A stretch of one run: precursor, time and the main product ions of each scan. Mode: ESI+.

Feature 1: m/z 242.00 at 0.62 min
98.984 1000; 98.989 194; 77.038 150; 207.033 150; 73.047 100; 80.975 100; 73.045 75; 73.049 75; 191.000 75; 193.002 75
209.029 75; 67.054 50; 69.071 50; 79.054 50

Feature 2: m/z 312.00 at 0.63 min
98.984 1000; 98.987 485; 98.990 129; 152.064 89; 215.027 77; 248.987 77; 152.059 64; 153.066 64; 153.069 64; 233.036 64
215.023 51; 251.045 51; 153.075 38; 229.099 38

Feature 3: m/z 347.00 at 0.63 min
98.984 1000; 103.075 353; 103.078 177; 87.044 120; 152.060 89; 152.062 89; 73.047 75; 91.053 75; 101.095 74; 91.056 60
100.990 59; 104.080 59; 229.042 59; 341.091 59

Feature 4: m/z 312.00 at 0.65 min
98.984 1000; 215.026 117; 153.068 87; 152.063 80; 153.070 43; 152.061 43; 251.043 37; 215.029 37; 251.048 37; 80.974 36
233.039 36; 265.020 36; 281.050 30; 154.073 24

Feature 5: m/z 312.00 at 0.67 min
98.984 1000; 98.987 348; 98.989 128; 215.025 69; 152.063 49; 153.069 49; 233.036 49; 248.989 49; 281.047 49; 215.022 40
215.029 40; 251.047 40; 73.048 30; 80.974 30

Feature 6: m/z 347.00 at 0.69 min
98.985 1000; 98.987 363; 341.093 282; 103.074 268; 103.078 144; 229.040 139; 341.097 101; 342.093 100; 165.068 99; 266.999 99
87.043 79; 152.063 79; 229.045 79; 324.986 79

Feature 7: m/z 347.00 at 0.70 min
98.985 1000; 103.075 390; 98.989 184; 341.097 88; 229.039 88; 341.090 87; 80.973 87; 73.047 74; 87.043 74; 267.005 62
103.084 53; 341.111 50; 341.101 50; 89.060 49

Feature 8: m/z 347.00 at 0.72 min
98.984 1000; 103.075 214; 341.093 176; 341.097 111; 152.061 110; 341.088 64; 73.046 63; 73.049 63; 87.045 63; 101.096 63
266.998 63; 266.999 63; 87.043 47; 91.055 47

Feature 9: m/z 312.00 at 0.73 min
98.984 1000; 215.025 111; 215.028 65; 152.062 65; 153.070 64; 153.073 56; 152.064 47; 215.032 46; 233.037 46; 248.991 46
251.048 46; 265.019 46; 80.975 37; 228.093 37

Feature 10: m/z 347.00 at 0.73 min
98.985 1000; 103.076 263; 103.074 260; 152.062 206; 341.099 166; 341.095 164; 341.088 139; 229.037 138; 229.042 138; 87.043 115
73.045 92; 165.069 92; 229.046 92; 247.053 92

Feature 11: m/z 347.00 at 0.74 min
98.984 1000; 103.075 288; 103.077 226; 341.090 159; 266.998 138; 341.097 119; 73.047 118; 87.044 118; 341.093 118; 152.061 98
152.062 98; 229.042 98; 73.045 79; 101.095 79

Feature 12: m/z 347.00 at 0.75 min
98.983 1000; 98.985 924; 103.076 507; 98.989 199; 341.095 194; 341.091 151; 87.044 129; 229.040 129; 229.042 129; 103.080 116
341.086 108; 91.054 107; 229.037 107; 265.064 107

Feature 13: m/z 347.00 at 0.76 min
98.985 1000; 103.075 251; 98.989 162; 87.044 120; 341.101 100; 282.155 80; 341.089 80; 89.060 60; 152.059 60; 152.062 60
229.043 60; 341.095 60; 100.988 40; 152.071 40

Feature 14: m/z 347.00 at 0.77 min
98.985 1000; 103.075 496; 341.095 174; 98.990 170; 229.040 125; 87.043 109; 100.989 93; 152.062 93; 229.043 78; 80.973 78
101.094 78; 341.087 64; 229.046 62; 73.048 62

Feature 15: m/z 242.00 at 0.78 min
98.984 1000; 80.974 134; 77.040 132; 91.054 132; 80.972 111; 73.046 110; 77.037 110; 119.086 110; 67.053 88; 149.906 88
73.048 66; 94.073 66; 105.033 66; 105.035 66

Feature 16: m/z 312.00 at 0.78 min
98.984 1000; 215.026 104; 152.062 103; 153.070 72; 152.065 44; 251.048 43; 228.093 38; 233.034 32; 215.032 28; 265.025 28
251.044 27; 265.017 22; 265.020 22; 77.015 22

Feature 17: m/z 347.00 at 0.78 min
98.984 1000; 103.074 379; 103.077 252; 341.093 166; 341.095 166; 152.062 119; 229.040 119; 103.080 101; 91.053 95; 165.068 95
341.100 95; 342.100 95; 341.087 72; 87.043 71

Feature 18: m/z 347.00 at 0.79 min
98.984 1000; 98.987 570; 103.076 309; 341.094 187; 341.096 187; 341.101 149; 103.078 135; 87.045 129; 229.042 129; 165.072 110
229.047 110; 152.063 91; 247.051 91; 247.053 91

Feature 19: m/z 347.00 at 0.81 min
98.984 1000; 103.075 226; 103.077 166; 98.991 158; 103.079 136; 341.094 129; 73.046 101; 229.040 100; 165.069 72; 247.048 72
91.053 58; 87.044 58; 229.047 57; 247.053 57

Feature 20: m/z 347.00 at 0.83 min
98.984 1000; 103.075 230; 73.046 131; 152.061 102; 152.062 102; 341.090 102; 87.044 88; 165.071 88; 167.086 88; 229.039 73
229.042 73; 341.095 73; 91.056 58; 229.045 58

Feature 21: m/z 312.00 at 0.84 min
98.984 1000; 152.063 134; 153.069 114; 215.025 113; 152.061 83; 233.037 62; 251.045 62; 153.073 52; 251.048 51; 77.038 41
215.029 41; 248.989 41; 281.052 41; 80.973 31

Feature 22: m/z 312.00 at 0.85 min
98.984 1000; 215.028 137; 215.025 128; 152.063 73; 153.072 63; 233.037 63; 80.973 52; 153.069 52; 251.043 52; 215.022 43
73.047 42; 153.074 42; 207.031 42; 265.019 42

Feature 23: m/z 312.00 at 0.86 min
98.984 1000; 98.987 313; 215.024 115; 77.038 57; 152.059 57; 152.062 57; 153.069 47; 251.046 47; 265.022 47; 215.020 38
73.048 38; 228.093 38; 265.019 38; 281.050 38

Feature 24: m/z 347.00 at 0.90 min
98.984 1000; 103.075 364; 103.077 182; 229.043 86; 341.091 86; 100.988 69; 229.039 69; 103.084 54; 80.975 52; 152.066 52
229.046 52; 247.051 52; 265.062 52; 267.001 52

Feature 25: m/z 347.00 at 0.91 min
98.984 1000; 103.075 290; 341.088 121; 152.061 120; 341.098 101; 103.078 83; 341.092 82; 229.039 80; 229.041 80; 73.049 60
80.973 60; 87.045 60; 152.066 60; 165.073 60

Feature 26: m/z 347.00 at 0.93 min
98.984 1000; 103.074 368; 73.047 104; 87.044 80; 91.053 68; 152.061 68; 152.063 68; 73.049 58; 341.089 57; 73.045 57
80.973 57; 229.042 57; 266.999 57; 103.080 50

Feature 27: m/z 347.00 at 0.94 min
98.983 1000; 229.040 254; 103.076 252; 341.091 252; 341.097 251; 152.063 165; 153.070 165; 167.086 165; 91.053 137; 103.080 111
152.059 110; 165.069 110; 166.075 110; 229.045 110

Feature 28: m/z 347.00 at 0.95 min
98.984 1000; 103.075 284; 103.077 284; 98.988 272; 341.093 147; 103.079 131; 341.099 105; 73.046 84; 87.045 84; 91.055 84
165.072 84; 229.039 84; 229.040 84; 229.042 84

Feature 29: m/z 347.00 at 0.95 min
98.984 1000; 98.988 310; 103.076 260; 341.093 146; 73.047 124; 103.081 109; 103.079 108; 341.097 104; 152.062 103; 165.067 103
165.069 103; 229.043 103; 326.967 103; 167.084 83

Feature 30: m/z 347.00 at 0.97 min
98.984 1000; 103.075 439; 98.988 275; 341.095 218; 341.091 153; 341.099 131; 100.988 131; 229.040 131; 229.042 131; 152.061 109
104.078 89; 73.046 87; 80.974 87; 87.044 87

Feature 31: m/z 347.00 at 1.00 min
98.984 1000; 103.075 259; 341.092 156; 341.095 125; 167.084 108; 266.999 108; 73.046 62; 165.072 62; 228.093 62; 229.039 62
247.053 62; 265.065 62; 282.157 62; 103.072 48

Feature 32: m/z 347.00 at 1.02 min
98.984 1000; 98.986 790; 103.076 280; 103.078 150; 341.092 142; 229.040 124; 73.046 106; 152.063 106; 152.059 89; 152.061 89
215.026 89; 101.098 76; 87.042 71; 87.044 71

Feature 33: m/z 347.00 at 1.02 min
98.984 1000; 103.075 448; 341.094 159; 87.043 140; 341.090 105; 229.042 103; 73.047 86; 163.135 86; 165.069 86; 103.081 74
91.055 69; 152.059 69; 152.063 69; 265.064 69

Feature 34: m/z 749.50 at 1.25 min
226.951 1000; 355.071 282; 272.947 234; 355.074 217; 362.924 212; 221.083 188; 429.091 169; 430.911 168; 158.962 167; 216.925 167
281.049 167; 272.940 148; 362.932 148; 430.915 127

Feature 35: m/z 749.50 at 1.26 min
226.952 1000; 362.923 304; 430.912 264; 158.965 131; 408.917 123; 272.944 107; 90.976 83; 355.068 70; 294.936 64; 288.924 58
242.925 57; 429.086 52; 227.957 51; 498.899 47

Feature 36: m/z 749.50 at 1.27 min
226.951 1000; 430.915 355; 362.926 332; 158.964 111; 294.939 109; 498.900 89; 566.890 68; 272.946 59; 227.954 45; 363.931 43
408.917 43; 90.977 40; 431.924 39; 634.874 37

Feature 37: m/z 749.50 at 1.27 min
226.951 1000; 362.926 469; 430.915 392; 158.964 104; 498.902 92; 294.940 83; 566.890 79; 431.918 49; 363.930 42; 634.872 37
272.943 31; 702.859 29; 227.953 28; 90.975 24

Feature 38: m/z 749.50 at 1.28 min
226.951 1000; 430.913 531; 362.926 511; 498.900 152; 158.964 139; 294.939 132; 566.888 90; 702.861 51; 90.976 49; 634.872 45
227.954 44; 242.924 38; 363.928 34; 431.915 31

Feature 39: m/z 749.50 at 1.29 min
226.951 1000; 362.926 625; 430.913 559; 294.938 154; 158.964 128; 498.902 124; 566.892 113; 702.866 50; 634.874 48; 431.917 37
363.930 34; 227.956 34; 90.977 31; 242.926 25

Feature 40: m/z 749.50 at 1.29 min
226.951 1000; 362.925 707; 430.912 584; 294.937 203; 498.901 147; 158.963 120; 566.887 113; 498.906 93; 634.874 62; 702.863 52
702.871 51; 363.929 49; 431.919 46; 227.954 45

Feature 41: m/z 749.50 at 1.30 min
226.949 1000; 362.925 663; 430.912 606; 294.939 158; 498.899 156; 566.884 156; 158.963 130; 634.876 60; 702.863 56; 431.917 50
363.927 42; 227.954 40; 242.927 32; 567.891 26

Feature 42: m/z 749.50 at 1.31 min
226.951 1000; 362.925 675; 430.912 600; 294.937 202; 498.901 185; 158.963 145; 566.884 124; 634.876 83; 499.889 75; 227.954 67
702.863 59; 499.907 53; 431.917 51; 499.923 48

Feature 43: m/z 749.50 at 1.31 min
226.949 1000; 362.926 686; 430.913 643; 498.900 188; 294.938 186; 566.887 172; 158.962 133; 634.874 75; 702.858 64; 242.924 58
227.953 52; 363.928 51; 431.917 47; 567.889 41

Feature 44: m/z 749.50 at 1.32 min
226.951 1000; 362.926 674; 430.913 652; 294.940 141; 498.900 138; 158.964 128; 566.886 109; 702.862 62; 431.918 57; 634.880 54
227.955 48; 242.924 43; 363.930 43; 90.976 38

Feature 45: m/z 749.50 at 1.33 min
226.949 1000; 362.924 725; 430.913 633; 498.899 195; 294.938 190; 158.964 136; 566.887 127; 634.874 68; 431.915 58; 363.929 55
227.953 55; 702.861 52; 242.926 47; 90.977 29

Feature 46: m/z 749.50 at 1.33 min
226.950 1000; 362.924 612; 430.913 601; 498.900 157; 294.940 138; 158.964 109; 566.890 107; 634.870 56; 227.955 46; 431.916 44
242.926 43; 702.870 40; 363.930 38; 90.976 26

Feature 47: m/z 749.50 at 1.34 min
226.951 1000; 362.926 607; 430.913 529; 498.902 115; 294.940 111; 158.964 105; 566.888 98; 702.867 54; 634.872 49; 634.880 45
227.955 42; 702.872 39; 431.916 38; 498.914 36

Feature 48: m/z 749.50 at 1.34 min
226.951 1000; 362.926 575; 430.913 476; 158.964 127; 498.900 101; 294.938 99; 566.893 89; 702.861 52; 634.875 44; 227.955 41
363.930 40; 242.927 37; 431.916 34; 90.976 20

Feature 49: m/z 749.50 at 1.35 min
226.951 1000; 362.925 561; 430.912 497; 498.902 143; 294.939 102; 158.963 98; 566.889 81; 242.926 43; 634.874 40; 227.956 40
702.866 36; 363.931 34; 431.919 30; 90.977 25

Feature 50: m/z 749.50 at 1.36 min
226.951 1000; 362.926 556; 430.911 535; 294.938 117; 498.900 113; 566.890 110; 158.964 107; 431.922 66; 702.867 58; 227.956 43
634.874 43; 242.926 42; 363.934 34; 362.953 22

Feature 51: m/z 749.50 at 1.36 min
226.951 1000; 362.927 474; 430.910 426; 158.965 146; 294.941 103; 566.892 88; 498.901 85; 431.917 63; 634.868 48; 227.954 48
242.922 48; 90.977 44; 363.933 43; 702.868 34

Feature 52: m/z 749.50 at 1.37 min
226.950 1000; 362.928 497; 430.915 434; 430.911 417; 362.934 194; 498.900 119; 158.964 95; 294.940 86; 566.893 75; 566.885 75
294.943 62; 634.877 53; 363.932 52; 634.870 52

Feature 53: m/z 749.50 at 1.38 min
226.950 1000; 362.927 486; 430.912 399; 158.964 135; 294.938 115; 498.899 108; 566.894 82; 498.908 64; 362.940 62; 242.926 61
430.939 55; 431.918 55; 566.884 53; 566.879 53

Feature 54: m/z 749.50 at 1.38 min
226.951 1000; 362.924 457; 362.928 444; 430.915 378; 158.964 149; 362.936 139; 498.902 117; 242.926 116; 294.940 111; 355.067 97
355.071 96; 430.926 87; 566.892 78; 431.918 72

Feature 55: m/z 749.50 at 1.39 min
226.952 1000; 362.927 520; 430.914 437; 294.938 129; 158.965 128; 355.071 114; 498.906 100; 526.854 92; 352.898 89; 566.889 76
242.925 75; 594.845 74; 221.085 66; 226.975 65

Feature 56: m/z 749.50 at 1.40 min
226.951 1000; 362.926 517; 362.930 429; 430.917 413; 430.911 363; 355.069 257; 430.922 248; 355.076 193; 594.834 170; 242.929 156
458.864 156; 355.073 143; 498.905 141; 420.887 141

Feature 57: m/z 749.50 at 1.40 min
226.951 1000; 430.913 432; 362.922 382; 362.930 382; 362.926 382; 355.071 267; 430.924 259; 226.960 222; 362.936 208; 242.926 184
158.962 167; 526.846 152; 355.076 142; 242.923 138

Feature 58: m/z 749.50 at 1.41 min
226.951 1000; 430.909 357; 355.069 332; 362.924 304; 242.926 226; 430.921 203; 362.930 178; 242.929 176; 526.853 175; 158.965 175
158.966 175; 322.882 175; 322.886 175; 430.915 153

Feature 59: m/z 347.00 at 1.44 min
98.984 1000; 103.075 385; 87.045 154; 341.098 153; 203.051 134; 341.090 134; 164.919 115; 165.067 115; 265.064 115; 87.047 98
152.065 96; 165.071 96; 203.055 96; 164.921 77

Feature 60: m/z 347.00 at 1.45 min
98.984 1000; 103.074 395; 341.096 234; 341.092 145; 152.062 141; 87.044 106; 104.077 89; 228.096 88; 327.084 88; 91.055 70
164.921 70; 164.924 70; 164.925 70; 167.084 70

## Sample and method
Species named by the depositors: Water
Run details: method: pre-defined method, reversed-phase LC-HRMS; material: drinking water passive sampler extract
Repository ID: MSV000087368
